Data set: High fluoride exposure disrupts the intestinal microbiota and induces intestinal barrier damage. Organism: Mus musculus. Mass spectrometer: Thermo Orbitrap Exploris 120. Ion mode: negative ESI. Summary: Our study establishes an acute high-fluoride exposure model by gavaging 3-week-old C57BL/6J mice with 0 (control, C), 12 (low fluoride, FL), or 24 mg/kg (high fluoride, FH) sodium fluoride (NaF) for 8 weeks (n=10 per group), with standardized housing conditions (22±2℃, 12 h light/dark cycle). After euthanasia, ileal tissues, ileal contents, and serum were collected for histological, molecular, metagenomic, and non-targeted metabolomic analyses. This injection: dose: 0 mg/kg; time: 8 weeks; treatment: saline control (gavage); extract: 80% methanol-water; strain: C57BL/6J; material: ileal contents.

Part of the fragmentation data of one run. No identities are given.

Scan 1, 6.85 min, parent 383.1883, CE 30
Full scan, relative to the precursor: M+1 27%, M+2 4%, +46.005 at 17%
	84.939 ... 197
	85.939 ... 167
	86.937 ... 223
	100.933 ... 354
	101.933 ... 189
	102.931 ... 229
	116.928 ... 847
	117.928 ... 915
	118.926 ... 924
	323.192 ... 360
	338.351 ... 106
	340.201 ... 142
	341.201 ... 1000
	367.180 ... 189

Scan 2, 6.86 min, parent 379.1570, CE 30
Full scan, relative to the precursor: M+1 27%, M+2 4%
	98.939 ... 221
	99.925 ... 305
	100.926 ... 283
	100.934 ... 240
	101.924 ... 313
	114.934 ... 1000
	116.928 ... 672
	117.928 ... 643
	118.926 ... 647
	319.155 ... 322
	337.161 ... 390
	337.207 ... 266
	345.139 ... 283
	363.146 ... 502

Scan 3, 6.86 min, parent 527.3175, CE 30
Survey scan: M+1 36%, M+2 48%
	100.934 ... 122
	198.864 ... 119
	433.262 ... 1000
	434.267 ... 54

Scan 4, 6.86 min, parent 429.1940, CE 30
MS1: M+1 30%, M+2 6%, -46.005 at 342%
	100.933 ... 1000
	101.934 ... 460
	172.955 ... 68
	173.955 ... 42

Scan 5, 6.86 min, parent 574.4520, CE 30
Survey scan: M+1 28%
	223.133 ... 8
	279.232 ... 6
	336.221 ... 7
	350.236 ... 6
	556.441 ... 13
	574.450 ... 1000

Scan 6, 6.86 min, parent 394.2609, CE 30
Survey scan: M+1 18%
	54.977 ... 525
	80.965 ... 1000
	116.013 ... 470

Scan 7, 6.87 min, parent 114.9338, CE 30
	97.931 ... 18
	99.926 ... 55
	114.934 ... 1000

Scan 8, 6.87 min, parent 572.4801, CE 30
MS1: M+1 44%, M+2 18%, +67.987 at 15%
	80.965 ... 711
	96.960 ... 244
	100.934 ... 228
	112.937 ... 428
	116.928 ... 375
	223.134 ... 519
	279.233 ... 603
	293.212 ... 367
	297.280 ... 748
	315.245 ... 212
	522.356 ... 240
	524.969 ... 220
	554.430 ... 232
	555.443 ... 1000

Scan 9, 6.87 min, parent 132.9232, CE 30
	100.933 ... 223
	115.920 ... 1000
	132.923 ... 432

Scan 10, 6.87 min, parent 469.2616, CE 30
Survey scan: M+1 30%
	100.933 ... 1000
	241.217 ... 52

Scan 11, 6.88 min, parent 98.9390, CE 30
	97.931 ... 10
	98.939 ... 1000

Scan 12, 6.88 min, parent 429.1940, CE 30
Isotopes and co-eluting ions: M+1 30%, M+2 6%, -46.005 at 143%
	100.933 ... 1000
	101.934 ... 728
	102.931 ... 654
	172.954 ... 49
	173.955 ... 53
	174.954 ... 44
	383.174 ... 46

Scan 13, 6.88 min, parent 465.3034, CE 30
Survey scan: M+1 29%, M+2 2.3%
	96.960 ... 77
	465.303 ... 1000

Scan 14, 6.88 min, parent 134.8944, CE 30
	117.918 ... 5
	134.894 ... 1000

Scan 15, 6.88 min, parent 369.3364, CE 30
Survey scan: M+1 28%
	323.331 ... 123
	369.336 ... 1000

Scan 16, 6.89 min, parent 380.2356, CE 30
	84.939 ... 55
	99.926 ... 100
	100.926 ... 57
	100.934 ... 84
	101.933 ... 60
	116.928 ... 274
	117.928 ... 152
	276.151 ... 79
	318.160 ... 65
	333.228 ... 84
	334.230 ... 1000
	336.170 ... 99
	344.138 ... 49
	362.149 ... 99

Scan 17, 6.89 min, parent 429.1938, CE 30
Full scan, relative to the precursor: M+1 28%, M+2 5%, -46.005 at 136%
	100.933 ... 1000
	101.934 ... 709
	102.931 ... 653
	116.928 ... 49
	172.955 ... 56
	173.956 ... 55
	174.954 ... 62
	339.183 ... 46

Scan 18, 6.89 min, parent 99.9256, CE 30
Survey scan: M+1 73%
	83.931 ... 37
	99.926 ... 1000

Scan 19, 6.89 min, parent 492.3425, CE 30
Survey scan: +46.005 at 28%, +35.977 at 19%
	434.264 ... 201
	435.261 ... 1000

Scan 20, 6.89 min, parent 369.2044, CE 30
	323.331 ... 1000

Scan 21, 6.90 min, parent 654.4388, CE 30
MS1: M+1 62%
	116.928 ... 1000
	236.926 ... 41
	283.242 ... 46
	355.321 ... 87
	398.363 ... 70
	410.362 ... 51
	618.205 ... 41

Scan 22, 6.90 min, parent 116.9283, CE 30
	99.926 ... 17
	116.928 ... 1000

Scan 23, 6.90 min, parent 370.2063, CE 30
	323.331 ... 1000
	324.334 ... 413

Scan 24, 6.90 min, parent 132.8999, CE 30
	100.933 ... 227
	115.920 ... 1000
	132.900 ... 289

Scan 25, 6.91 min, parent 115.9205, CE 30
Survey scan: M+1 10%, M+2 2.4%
	99.926 ... 27
	115.920 ... 1000

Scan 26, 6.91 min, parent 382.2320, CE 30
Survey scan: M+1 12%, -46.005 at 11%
	84.939 ... 56
	100.933 ... 68
	116.928 ... 259
	277.148 ... 54
	278.149 ... 73
	334.231 ... 52
	335.228 ... 160
	336.229 ... 1000
	339.199 ... 113

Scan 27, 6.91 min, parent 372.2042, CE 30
	67.057 ... 1000
	164.064 ... 971
	267.189 ... 948

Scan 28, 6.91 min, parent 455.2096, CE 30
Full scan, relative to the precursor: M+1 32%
	100.933 ... 1000
	116.928 ... 491
	154.944 ... 471
	172.954 ... 599

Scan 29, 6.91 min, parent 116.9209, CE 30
	99.926 ... 1000

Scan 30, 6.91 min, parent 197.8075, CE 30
	160.842 ... 261
	162.839 ... 647
	197.808 ... 1000

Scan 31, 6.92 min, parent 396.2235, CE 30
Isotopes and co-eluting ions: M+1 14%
	61.988 ... 1000
	135.847 ... 49

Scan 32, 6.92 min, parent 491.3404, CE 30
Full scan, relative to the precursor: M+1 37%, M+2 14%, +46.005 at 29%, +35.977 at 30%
	434.264 ... 198
	435.261 ... 1000

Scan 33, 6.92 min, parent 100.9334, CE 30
	99.926 ... 9
	100.933 ... 1000

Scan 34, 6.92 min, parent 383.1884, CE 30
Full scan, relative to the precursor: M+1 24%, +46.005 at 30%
	84.939 ... 60
	99.926 ... 24
	100.933 ... 94
	116.928 ... 350
	278.151 ... 14
	321.189 ... 49
	335.228 ... 23
	336.229 ... 108
	337.228 ... 106
	339.199 ... 155
	365.178 ... 34
	383.188 ... 1000

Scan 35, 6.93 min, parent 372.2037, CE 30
	54.732 ... 820
	74.756 ... 904
	88.803 ... 1000
	93.802 ... 822
	116.928 ... 872
	119.245 ... 861
	148.420 ... 946
	205.419 ... 988

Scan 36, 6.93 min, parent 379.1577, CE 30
	275.150 ... 93
	333.228 ... 1000

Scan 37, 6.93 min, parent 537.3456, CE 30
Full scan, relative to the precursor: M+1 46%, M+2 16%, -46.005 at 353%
	280.264 ... 85
	433.262 ... 1000
	434.263 ... 62

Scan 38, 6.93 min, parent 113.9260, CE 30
	44.998 ... 16
	46.002 ... 6
	97.931 ... 29
	113.926 ... 1000

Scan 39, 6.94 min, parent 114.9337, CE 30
	41.998 ... 8
	71.014 ... 7
	97.931 ... 16
	99.926 ... 133
	114.934 ... 1000

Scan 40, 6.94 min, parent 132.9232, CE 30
	100.933 ... 226
	115.920 ... 1000
	132.923 ... 419

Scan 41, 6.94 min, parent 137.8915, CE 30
	114.981 ... 8
	137.891 ... 1000

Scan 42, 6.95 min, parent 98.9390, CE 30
	97.931 ... 11
	98.939 ... 1000

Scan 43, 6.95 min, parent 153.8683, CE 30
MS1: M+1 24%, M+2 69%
	41.013 ... 10
	59.011 ... 10
	153.868 ... 1000

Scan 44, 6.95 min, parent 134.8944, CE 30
	134.866 ... 26
	134.894 ... 1000
	134.922 ... 8

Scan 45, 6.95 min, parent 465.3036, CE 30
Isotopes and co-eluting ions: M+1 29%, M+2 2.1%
	96.960 ... 78
	465.303 ... 1000

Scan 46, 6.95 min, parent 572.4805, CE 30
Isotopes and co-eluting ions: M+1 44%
	64.890 ... 269
	80.009 ... 290
	223.133 ... 315
	247.955 ... 282
	279.235 ... 293
	293.210 ... 391
	297.280 ... 1000
	478.832 ... 336
	490.092 ... 305
	495.261 ... 302
	522.362 ... 351
	555.442 ... 681

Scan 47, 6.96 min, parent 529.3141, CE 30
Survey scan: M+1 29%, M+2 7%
	57.915 ... 128
	91.928 ... 103
	100.934 ... 121
	114.856 ... 111
	125.873 ... 160
	177.035 ... 106
	200.859 ... 226
	201.857 ... 133
	433.262 ... 387
	434.263 ... 1000
	435.262 ... 376
	436.262 ... 245

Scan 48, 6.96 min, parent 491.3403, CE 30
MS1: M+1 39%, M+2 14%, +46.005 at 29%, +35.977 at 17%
	434.264 ... 206
	435.261 ... 1000

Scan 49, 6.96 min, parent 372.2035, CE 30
	132.111 ... 704
	227.307 ... 1000
	320.489 ... 903

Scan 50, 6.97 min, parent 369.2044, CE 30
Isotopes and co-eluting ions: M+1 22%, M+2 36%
	323.331 ... 1000

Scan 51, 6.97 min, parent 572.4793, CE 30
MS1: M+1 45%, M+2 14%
	223.135 ... 596
	266.034 ... 335
	279.231 ... 480
	297.279 ... 1000
	555.442 ... 707

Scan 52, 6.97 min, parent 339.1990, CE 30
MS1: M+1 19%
	88.059 ... 10
	163.113 ... 16
	199.850 ... 11
	339.198 ... 1000

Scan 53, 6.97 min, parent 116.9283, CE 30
	99.926 ... 16
	116.928 ... 1000

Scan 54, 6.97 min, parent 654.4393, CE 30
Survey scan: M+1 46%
	100.934 ... 50
	116.928 ... 1000
	355.322 ... 67
	398.364 ... 52
	618.197 ... 50

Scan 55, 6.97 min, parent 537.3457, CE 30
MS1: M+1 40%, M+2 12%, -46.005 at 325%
	80.965 ... 142
	100.934 ... 108
	213.095 ... 129
	217.090 ... 121
	237.222 ... 93
	255.231 ... 71
	280.264 ... 291
	281.051 ... 116
	281.269 ... 99
	343.693 ... 69
	351.254 ... 122
	434.264 ... 248
	435.261 ... 1000
	506.490 ... 89

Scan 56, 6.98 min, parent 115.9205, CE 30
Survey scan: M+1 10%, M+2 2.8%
	99.926 ... 25
	115.920 ... 1000

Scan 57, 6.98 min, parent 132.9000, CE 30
	100.933 ... 222
	115.920 ... 1000
	132.900 ... 355

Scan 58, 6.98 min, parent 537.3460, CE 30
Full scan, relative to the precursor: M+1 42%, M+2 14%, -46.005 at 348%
	80.965 ... 75
	100.934 ... 103
	213.096 ... 97
	217.089 ... 129
	237.224 ... 54
	255.232 ... 65
	280.265 ... 230
	281.052 ... 109
	281.265 ... 80
	351.253 ... 118
	412.378 ... 52
	434.196 ... 52
	434.263 ... 298
	435.262 ... 1000

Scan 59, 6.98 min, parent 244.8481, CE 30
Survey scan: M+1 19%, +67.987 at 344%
	99.926 ... 692
	180.990 ... 64
	199.850 ... 43
	200.834 ... 46
	200.858 ... 1000

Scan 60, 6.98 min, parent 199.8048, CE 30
	47.939 ... 21
	99.926 ... 130
	149.151 ... 26
	160.016 ... 25
	162.839 ... 495
	164.836 ... 428
	199.805 ... 1000

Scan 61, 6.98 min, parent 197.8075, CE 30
	160.842 ... 236
	162.839 ... 610
	197.808 ... 1000

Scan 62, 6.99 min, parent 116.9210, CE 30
	99.926 ... 1000

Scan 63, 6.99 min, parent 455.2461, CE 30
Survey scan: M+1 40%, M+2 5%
	99.926 ... 60
	100.933 ... 1000
	116.928 ... 55
	172.954 ... 64

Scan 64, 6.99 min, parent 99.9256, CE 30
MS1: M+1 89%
	83.931 ... 25
	99.926 ... 1000

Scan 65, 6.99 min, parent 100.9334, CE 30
	99.926 ... 10
	100.933 ... 1000

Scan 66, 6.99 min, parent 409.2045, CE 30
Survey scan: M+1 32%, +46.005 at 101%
	84.939 ... 75
	99.926 ... 44
	100.933 ... 112
	116.928 ... 373
	152.996 ... 69
	347.203 ... 54
	350.171 ... 41
	351.167 ... 97
	365.214 ... 145
	391.191 ... 56
	393.213 ... 22
	409.204 ... 1000

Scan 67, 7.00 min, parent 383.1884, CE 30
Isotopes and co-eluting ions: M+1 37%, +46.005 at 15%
	57.955 ... 16
	84.939 ... 63
	99.925 ... 30
	100.933 ... 92
	116.928 ... 372
	321.189 ... 40
	337.346 ... 55
	339.198 ... 123
	365.177 ... 28
	383.188 ... 1000

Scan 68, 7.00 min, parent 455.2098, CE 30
	99.926 ... 44
	100.933 ... 1000
	116.928 ... 47
	172.954 ... 52

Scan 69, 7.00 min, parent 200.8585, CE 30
	99.926 ... 290
	200.858 ... 1000

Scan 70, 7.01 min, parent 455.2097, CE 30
	100.933 ... 1000
	101.934 ... 354
	172.954 ... 43

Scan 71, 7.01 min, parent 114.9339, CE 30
	71.014 ... 5
	97.931 ... 18
	99.926 ... 95
	114.934 ... 1000

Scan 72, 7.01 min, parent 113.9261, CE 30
	44.998 ... 12
	46.002 ... 5
	97.931 ... 28
	113.926 ... 1000

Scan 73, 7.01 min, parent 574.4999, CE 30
	100.933 ... 574
	128.010 ... 497
	279.233 ... 865
	280.235 ... 379
	350.238 ... 420
	465.881 ... 323
	518.204 ... 430
	556.445 ... 1000

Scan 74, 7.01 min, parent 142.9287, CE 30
	98.939 ... 1000

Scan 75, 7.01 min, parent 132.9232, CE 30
	100.933 ... 225
	115.920 ... 1000
	132.923 ... 387

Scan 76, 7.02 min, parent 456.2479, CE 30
	100.933 ... 1000
	101.934 ... 462
	172.954 ... 49

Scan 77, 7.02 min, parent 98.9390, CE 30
	97.931 ... 8
	98.939 ... 1000

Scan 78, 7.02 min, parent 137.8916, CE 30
	136.891 ... 49
	137.891 ... 1000
	137.919 ... 5

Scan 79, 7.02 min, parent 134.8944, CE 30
	134.868 ... 21
	134.894 ... 1000
	134.922 ... 8

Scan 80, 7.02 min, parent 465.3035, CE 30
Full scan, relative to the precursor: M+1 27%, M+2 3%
	96.960 ... 76
	465.303 ... 1000

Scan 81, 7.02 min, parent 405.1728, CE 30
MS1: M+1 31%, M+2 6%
	84.939 ... 194
	85.939 ... 109
	99.926 ... 776
	100.926 ... 363
	100.934 ... 460
	101.934 ... 207
	116.928 ... 1000
	117.928 ... 509
	295.058 ... 93
	344.174 ... 168
	349.167 ... 130
	362.184 ... 114
	370.154 ... 357
	388.164 ... 401

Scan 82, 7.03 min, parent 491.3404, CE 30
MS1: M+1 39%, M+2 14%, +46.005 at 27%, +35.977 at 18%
	433.261 ... 1000
	434.264 ... 46

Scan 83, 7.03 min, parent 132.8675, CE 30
	100.933 ... 226
	115.920 ... 1000
	132.868 ... 123

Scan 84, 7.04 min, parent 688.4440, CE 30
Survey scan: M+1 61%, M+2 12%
	116.928 ... 1000
	407.280 ... 48

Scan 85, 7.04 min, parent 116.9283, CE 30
	99.926 ... 16
	116.928 ... 1000

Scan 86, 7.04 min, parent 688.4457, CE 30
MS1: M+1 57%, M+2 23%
	116.928 ... 1000
	407.279 ... 51

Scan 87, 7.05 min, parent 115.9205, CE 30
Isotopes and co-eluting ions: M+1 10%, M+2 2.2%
	99.926 ... 26
	115.920 ... 1000

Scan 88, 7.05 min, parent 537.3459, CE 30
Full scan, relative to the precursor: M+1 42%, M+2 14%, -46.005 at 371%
	100.934 ... 61
	237.221 ... 88
	280.265 ... 172
	281.267 ... 41
	433.262 ... 1000
	434.263 ... 42

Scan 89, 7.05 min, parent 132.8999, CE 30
	100.933 ... 226
	115.920 ... 1000
	132.900 ... 396

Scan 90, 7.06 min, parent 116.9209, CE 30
	99.926 ... 1000

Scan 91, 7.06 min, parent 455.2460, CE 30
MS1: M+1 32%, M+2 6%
	100.933 ... 1000
	172.954 ... 60
